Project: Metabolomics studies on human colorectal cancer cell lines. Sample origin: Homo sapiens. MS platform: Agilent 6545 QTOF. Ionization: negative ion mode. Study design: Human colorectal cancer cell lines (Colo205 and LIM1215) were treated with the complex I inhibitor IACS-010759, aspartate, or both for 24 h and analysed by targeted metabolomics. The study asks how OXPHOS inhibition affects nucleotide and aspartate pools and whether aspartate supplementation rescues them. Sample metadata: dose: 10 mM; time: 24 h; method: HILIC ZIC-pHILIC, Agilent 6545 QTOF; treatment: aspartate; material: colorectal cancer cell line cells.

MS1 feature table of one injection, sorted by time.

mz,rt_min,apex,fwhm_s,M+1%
233.942,15.96,5.0e3,57,-
366.885,15.96,4.0e3,38,-
478.061,15.96,2.0e3,20,-
326.052,15.96,2.0e3,5,-
364.888,15.97,7.1e3,40,-
186.088,15.98,3.1e3,22,-
213.087,15.98,3.1e3,20,-
214.931,15.98,2.2e3,24,-
156.945,15.99,2.3e3,7,-
120.053,16.03,4.8e3,9,-
418.097,16.03,3.4e3,16,-
746.054,16.03,2.4e3,16,-
684.081,16.05,4.3e3,16,28
383.176,16.06,3.3e3,17,-
234.939,16.08,3.8e3,5,-
724.074,16.08,3.3e3,18,32
663.132,16.08,2.8e3,7,-
170.062,16.08,2.1e3,11,-
87.045,16.09,4.3e3,20,-
562.034,16.09,3.8e3,18,-
170.046,16.09,3.2e3,20,-
181.088,16.09,3.0e3,20,-
131.035,16.09,3.0e3,20,-
115.934,16.09,2.7e3,32,-
562.060,16.09,2.2e3,16,-
87.057,16.10,2.3e3,22,-
204.913,16.10,2.2e3,30,-
234.922,16.12,7.2e3,5,-
181.071,16.12,5.9e3,21,-
315.927,16.13,2.0e3,14,-
188.955,16.14,2.8e3,24,-
157.051,16.14,2.3e3,28,-
228.931,16.15,2.9e3,32,-
313.951,16.16,5.7e3,22,-
235.972,16.16,2.2e3,19,-
446.040,16.16,2.1e3,18,-
181.028,16.17,7.3e3,16,-
181.044,16.17,3.1e3,11,-
444.995,16.17,2.9e3,16,-
331.001,16.17,2.7e3,12,-
60.994,16.17,2.7e3,28,-
1047.904,16.17,2.3e3,28,-
310.901,16.18,8.1e3,36,23
292.911,16.18,6.4e3,18,-
235.953,16.18,4.5e3,24,-
310.922,16.18,4.1e3,36,-
138.941,16.18,2.6e3,26,-
281.002,16.18,2.5e3,5,-
152.996,16.19,3.0e3,11,-
314.929,16.19,2.5e3,20,-
391.907,16.19,2.3e3,16,-
169.098,16.19,2.3e3,11,-
274.880,16.19,2.1e3,37,-
526.038,16.19,2.1e3,20,-
156.946,16.21,6.4e3,22,-
155.962,16.21,5.3e3,18,-
218.085,16.21,2.8e3,21,-
294.900,16.21,2.7e3,18,-
132.938,16.21,2.2e3,34,-
234.922,16.22,6.1e3,11,-
218.067,16.22,5.0e3,23,-
411.089,16.22,2.9e3,20,-
137.936,16.22,2.5e3,26,-
293.890,16.23,3.1e3,20,-
197.039,16.23,2.7e3,11,-
282.090,16.23,2.3e3,18,-
544.991,16.23,2.2e3,7,-
155.947,16.24,9.3e3,23,-
195.067,16.24,8.0e3,41,-
78.959,16.24,5.3e3,9,-
214.969,16.24,2.0e3,18,-
238.996,16.24,2.0e3,47,-
256.095,16.25,5.8e3,16,-
157.036,16.25,3.6e3,19,-
360.068,16.25,3.3e3,20,-
256.114,16.25,2.8e3,19,-
144.975,16.25,2.2e3,15,-
135.030,16.25,2.1e3,26,-
336.919,16.25,2.0e3,15,-
196.054,16.25,2.0e3,28,-
394.997,16.26,3.8e3,57,-
193.005,16.26,2.7e3,18,-
257.076,16.26,2.5e3,21,-
226.048,16.26,2.5e3,17,-
192.988,16.27,5.5e3,18,-
344.999,16.27,2.6e3,83,-
166.070,16.27,2.4e3,30,-
257.934,16.27,2.0e3,5,-
239.157,16.28,3.2e3,49,-
111.002,16.28,2.5e3,13,-
603.987,16.28,2.4e3,12,-
560.898,16.30,7.2e3,20,-
370.014,16.30,2.6e3,16,-
197.022,16.31,5.1e3,18,-
125.001,16.31,3.5e3,16,-
340.075,16.31,2.5e3,28,-
148.991,16.31,2.4e3,5,-
131.060,16.31,2.3e3,8,-
241.071,16.31,2.1e3,24,-
281.002,16.32,3.2e3,60,-
234.940,16.32,3.0e3,9,-
196.051,16.33,2.6e3,16,-
331.000,16.33,2.4e3,28,-
299.010,16.33,2.3e3,6,-
140.033,16.34,3.8e3,16,-
298.989,16.34,3.6e3,16,-
239.022,16.35,3.3e3,37,-
294.014,16.35,3.2e3,18,-
369.992,16.36,5.0e3,14,27
60.018,16.36,3.3e3,40,-
351.982,16.36,2.9e3,12,-
196.028,16.36,2.8e3,21,-
121.043,16.37,8.8e3,22,-
118.980,16.37,2.0e3,39,-
259.090,16.39,7.7e3,11,-
131.047,16.39,5.5e3,20,-
259.110,16.39,4.7e3,10,-
221.012,16.39,2.1e3,38,-
120.054,16.40,7.1e3,42,-
147.030,16.40,5.5e3,60,-
585.159,16.40,2.5e3,9,-
326.052,16.40,2.4e3,13,-
311.109,16.40,2.0e3,8,-
339.902,16.41,6.3e3,68,-
233.020,16.41,6.0e3,55,-
116.929,16.41,2.6e3,33,-
156.959,16.42,2.4e3,7,-
366.012,16.43,2.8e3,22,-
337.925,16.44,6.0e3,87,-
339.924,16.44,2.9e3,70,-
217.030,16.45,9.5e3,35,-
101.037,16.45,6.2e3,41,-
374.093,16.45,2.8e3,13,-
494.992,16.45,2.3e3,5,-
491.078,16.45,2.2e3,21,-
173.062,16.46,3.8e3,10,-
330.057,16.46,2.5e3,7,-
325.183,16.48,4.8e3,43,-
297.153,16.48,2.0e3,22,-
166.023,16.49,3.3e3,24,-
238.127,16.49,3.0e3,54,-
469.095,16.49,2.8e3,17,-
444.996,16.49,2.8e3,9,-
391.091,16.49,2.1e3,21,-
144.065,16.50,5.4e3,20,-
344.037,16.50,3.4e3,18,-
416.110,16.50,3.2e3,24,-
329.117,16.50,2.3e3,55,-
144.081,16.50,2.2e3,7,-
257.924,16.50,2.0e3,9,-
329.088,16.51,5.3e3,18,-
302.098,16.51,4.7e3,14,-
418.098,16.51,3.4e3,9,-
302.119,16.51,2.8e3,13,-
353.100,16.51,2.6e3,43,-
216.036,16.51,2.5e3,28,-
95.953,16.51,2.5e3,16,-
284.031,16.51,2.4e3,20,-
242.071,16.52,8.8e3,36,-
333.050,16.52,5.8e3,21,-
60.010,16.52,4.0e3,147,-
233.038,16.52,3.3e3,55,-
417.210,16.52,3.0e3,14,-
242.099,16.52,2.6e3,14,-
463.090,16.52,2.5e3,27,-
216.099,16.52,2.3e3,15,-
435.104,16.53,4.4e3,11,40
326.034,16.53,3.7e3,35,-
360.009,16.53,3.5e3,22,-
99.046,16.54,8.8e3,22,-
366.108,16.54,7.8e3,45,-
416.087,16.54,6.7e3,48,-
170.045,16.54,3.0e3,14,-
177.051,16.54,2.7e3,8,-
330.060,16.54,2.6e3,10,-
339.199,16.54,2.5e3,27,-
351.043,16.54,2.1e3,20,-
603.985,16.54,2.1e3,5,-
143.061,16.55,8.7e3,16,-
435.083,16.55,8.2e3,18,29
562.871,16.55,7.5e3,64,-
177.035,16.55,6.3e3,16,-
417.186,16.55,5.8e3,30,-
299.137,16.55,5.4e3,11,-
210.088,16.55,4.8e3,17,-
288.085,16.55,4.7e3,20,-
1008.165,16.55,4.4e3,14,-
144.046,16.55,4.1e3,45,-
282.034,16.55,3.8e3,30,-
252.015,16.55,3.1e3,18,-
260.109,16.55,2.9e3,7,-
651.113,16.55,2.0e3,16,-
305.043,16.57,9.4e3,14,-
254.077,16.57,8.1e3,18,-
321.086,16.57,7.6e3,20,21
333.071,16.57,3.7e3,12,-
695.077,16.57,3.2e3,17,-
197.056,16.57,3.2e3,20,-
184.109,16.57,3.1e3,16,-
141.067,16.57,3.1e3,18,-
410.048,16.57,2.8e3,17,-
438.983,16.57,2.8e3,22,-
366.040,16.57,2.8e3,16,-
488.026,16.57,2.4e3,14,-
942.221,16.57,2.3e3,12,-
360.031,16.57,2.1e3,22,-
99.057,16.58,7.3e3,21,-
701.086,16.58,5.7e3,20,-
160.007,16.58,5.6e3,17,-
986.184,16.58,5.0e3,12,-
964.202,16.58,4.2e3,13,43
198.088,16.58,3.5e3,20,-
160.023,16.58,3.4e3,16,-
210.106,16.58,2.9e3,16,-
310.078,16.58,2.5e3,11,-
265.038,16.58,2.4e3,15,-
547.167,16.58,2.0e3,22,-
560.897,16.59,8.5e3,10,-
1030.148,16.59,4.5e3,14,45
265.019,16.59,4.4e3,19,-
362.008,16.59,3.5e3,13,-
372.042,16.59,3.5e3,20,-
153.067,16.59,3.2e3,16,-
185.056,16.59,3.0e3,18,-
1009.168,16.59,2.1e3,12,55
508.117,16.59,2.0e3,26,-
153.082,16.59,1.9e3,17,-
305.062,16.60,7.7e3,13,-
350.060,16.60,6.8e3,24,-
321.107,16.60,3.9e3,20,-
104.011,16.60,3.0e3,53,-
673.096,16.60,2.5e3,16,-
181.006,16.60,2.1e3,32,-
162.049,16.61,8.8e3,20,-
243.061,16.61,5.0e3,18,-
262.086,16.61,4.6e3,17,-
162.065,16.61,4.0e3,22,-
368.131,16.61,2.9e3,10,-
723.066,16.61,2.6e3,20,-
702.087,16.61,2.1e3,20,-
372.021,16.62,6.5e3,26,23
228.117,16.62,4.9e3,17,-
204.052,16.62,4.1e3,19,-
254.097,16.62,3.9e3,18,-
199.072,16.62,2.4e3,18,-
529.043,16.62,2.2e3,16,-
325.204,16.62,2.2e3,16,-
282.054,16.62,2.1e3,24,-
228.098,16.63,8.4e3,19,19
361.028,16.63,7.3e3,25,-
260.088,16.63,6.9e3,17,-
283.048,16.63,6.2e3,36,-
112.040,16.63,2.4e3,13,-
198.105,16.63,2.0e3,15,-
90.023,16.65,2.1e3,5,-
197.074,16.65,2.0e3,8,-
261.091,16.66,6.8e3,16,-
155.082,16.66,3.8e3,18,-
260.107,16.66,3.3e3,14,-
243.081,16.66,3.2e3,17,-
310.075,16.66,2.3e3,9,-
204.069,16.66,2.1e3,19,-
330.056,16.67,3.1e3,10,-
289.067,16.67,2.0e3,21,-
329.088,16.68,4.0e3,16,-
189.033,16.68,3.7e3,18,-
494.992,16.69,2.2e3,9,-
240.160,16.69,2.0e3,14,-
181.061,16.70,3.0e3,19,-
862.166,16.70,2.6e3,9,36
840.184,16.70,2.4e3,9,-
86.024,16.70,2.3e3,20,-
113.037,16.71,8.3e3,41,-
359.118,16.71,5.8e3,18,-
818.203,16.71,2.3e3,7,-
533.104,16.74,3.2e3,10,-
489.141,16.74,2.9e3,12,-
223.170,16.74,2.8e3,87,-
603.985,16.74,2.2e3,7,-
511.147,16.74,2.1e3,11,-
175.024,16.75,3.2e3,18,-
511.122,16.76,4.4e3,11,-
205.052,16.76,4.2e3,38,-
293.175,16.76,3.3e3,57,-
180.059,16.76,3.0e3,16,-
169.098,16.76,2.2e3,13,-
366.130,16.77,3.7e3,26,-
468.126,16.77,2.8e3,15,-
111.002,16.77,2.7e3,40,-
83.014,16.77,2.7e3,18,-
174.957,16.79,6.1e3,28,-
85.041,16.79,3.9e3,57,-
71.024,16.80,8.8e3,39,-
85.030,16.80,7.4e3,60,-
320.027,16.80,2.7e3,32,-
560.897,16.81,5.4e3,20,-
239.158,16.81,3.1e3,22,-
100.986,16.81,2.0e3,14,-
152.012,16.83,3.5e3,18,-
167.051,16.83,3.2e3,5,-
231.004,16.83,3.2e3,68,-
444.994,16.83,2.9e3,5,-
244.032,16.83,2.5e3,13,-
118.952,16.83,2.4e3,15,-
477.729,16.83,2.1e3,32,-
60.994,16.84,4.3e3,18,-
122.998,16.85,4.2e3,14,-
180.951,16.85,3.8e3,17,-
418.098,16.85,3.2e3,11,-
122.986,16.87,9.0e3,21,-
123.993,16.87,4.8e3,20,-
331.000,16.87,2.6e3,9,-
182.074,16.88,7.8e3,18,-
244.077,16.88,7.2e3,20,-
208.020,16.89,2.5e3,22,-
351.115,16.89,2.0e3,7,-
327.111,16.90,4.5e3,7,-
327.131,16.90,3.5e3,5,-
351.093,16.92,3.2e3,14,-
320.029,16.93,3.8e3,5,-
320.009,16.93,3.8e3,5,-
373.082,16.93,2.8e3,68,-
61.004,16.93,2.3e3,19,-
177.056,16.95,6.2e3,18,-
86.012,16.95,4.6e3,16,-
103.060,16.96,8.9e3,19,13
520.129,16.96,3.0e3,9,-
191.056,16.97,6.1e3,17,-
327.122,16.97,4.8e3,13,-
111.000,16.97,2.2e3,5,-
231.005,16.98,2.7e3,5,-
100.041,16.99,2.8e3,20,-
328.128,16.99,2.6e3,11,-
519.143,16.99,2.6e3,13,-
444.994,16.99,2.5e3,6,-
189.035,16.99,2.5e3,11,-
300.048,17.01,3.2e3,18,-
435.082,17.01,2.5e3,87,-
168.043,17.02,6.8e3,20,-
337.062,17.02,6.3e3,15,-
193.035,17.02,4.7e3,26,-
191.072,17.02,3.0e3,17,-
193.052,17.02,2.5e3,28,-
315.100,17.03,6.8e3,13,-
329.091,17.03,2.7e3,14,-
337.082,17.05,3.5e3,16,-
129.019,17.05,3.4e3,23,-
1067.044,17.05,3.2e3,17,29
326.031,17.05,3.0e3,17,-
528.083,17.05,2.3e3,11,-
129.053,17.06,4.4e3,19,-
359.044,17.07,7.2e3,13,-
292.114,17.07,4.7e3,14,-
359.065,17.07,4.2e3,14,-
292.134,17.07,2.6e3,16,-
131.049,17.07,2.1e3,27,-
130.065,17.08,3.9e3,18,-
527.097,17.08,3.3e3,13,-
130.051,17.10,8.2e3,16,-
358.059,17.10,3.1e3,18,-
314.115,17.11,7.9e3,15,-
189.033,17.11,2.7e3,12,-
526.110,17.11,2.0e3,14,-
336.079,17.12,7.0e3,14,-
288.094,17.12,3.7e3,24,-
504.129,17.12,3.4e3,14,-
131.035,17.12,3.4e3,30,-
86.025,17.12,2.8e3,19,-
167.060,17.13,7.3e3,18,-
291.130,17.13,5.3e3,16,-
361.028,17.13,3.1e3,25,-
335.115,17.13,2.4e3,11,-
293.041,17.14,3.9e3,13,-
291.151,17.14,3.4e3,14,-
315.023,17.14,3.0e3,11,-
276.063,17.14,2.3e3,16,-
101.072,17.15,8.5e3,17,-
108.026,17.15,7.2e3,24,-
101.084,17.15,4.6e3,16,-
120.053,17.15,4.3e3,27,-
109.054,17.15,3.4e3,16,-
286.060,17.15,2.3e3,21,-
288.075,17.16,6.2e3,26,-
319.047,17.16,5.4e3,22,-
504.153,17.16,2.1e3,4,-
335.094,17.17,4.0e3,14,-
327.130,17.17,3.3e3,8,-
80.966,17.17,2.1e3,38,-
143.043,17.17,2.0e3,12,-
84.046,17.19,3.4e3,18,-
357.075,17.19,3.0e3,15,-
483.075,17.19,2.6e3,10,-
293.060,17.19,2.5e3,14,-
171.004,17.19,2.1e3,17,-
313.133,17.20,7.2e3,8,-
301.064,17.20,2.8e3,11,-
270.095,17.21,3.6e3,14,-
239.157,17.21,2.6e3,46,-
207.057,17.21,2.0e3,12,-
109.041,17.23,6.4e3,16,-
